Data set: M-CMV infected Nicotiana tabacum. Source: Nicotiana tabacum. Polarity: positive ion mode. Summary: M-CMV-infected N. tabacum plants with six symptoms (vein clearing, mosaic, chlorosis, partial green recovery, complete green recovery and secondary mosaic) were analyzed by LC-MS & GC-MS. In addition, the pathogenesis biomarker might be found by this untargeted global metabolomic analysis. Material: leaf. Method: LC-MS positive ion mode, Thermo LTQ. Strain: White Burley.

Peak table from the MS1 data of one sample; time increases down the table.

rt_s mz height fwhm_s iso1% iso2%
169 358.3 3.3e4 2 39 -
169 437.4 2.6e4 3 - -
169 235.2 2.4e4 3 - -
169 432.1 1.6e4 3 - -
169 245.3 1.6e4 4 - -
169 570.1 1.2e4 3 - -
169 80.2 1.2e4 10 - -
169 174.1 2.4e4 6 - -
169 353.1 2.3e4 4 - -
169 405.6 1.6e4 4 - -
169 291.1 1.5e4 5 - -
169 296.1 1.4e4 4 - -
169 424.4 1.2e4 2 - -
169 328.4 1.2e4 4 - -
170 411.4 5.1e4 2 20 -
170 406.2 5.1e4 2 - -
170 175.2 1.7e4 3 - -
170 375.3 1.8e4 3 - -
170 271.3 1.8e4 3 - -
170 340.4 5.5e4 2 31 12
170 398.2 3.6e4 2 26 -
170 317.3 3.5e4 2 - -
170 339.4 3.1e4 2 - -
170 303.5 2.8e4 4 - -
170 318.2 1.9e4 2 - -
170 403.3 1.5e4 3 - -
170 307.2 1.2e4 3 - -
171 252.2 5.9e4 3 20 -
171 302.1 3.0e4 2 - -
171 578.5 1.5e4 10 - -
171 193.2 1.1e4 12 - -
171 321.4 1.1e4 3 - -
172 425.3 5.9e4 2 23 -
172 219.2 5.1e4 2 27 -
172 239.2 1.8e4 3 - -
172 471.2 1.4e4 2 - -
172 416.3 5.6e4 2 24 9
172 188.1 5.1e4 2 - -
173 563.0 3.2e4 1 37 -
173 356.1 2.3e4 2 - -
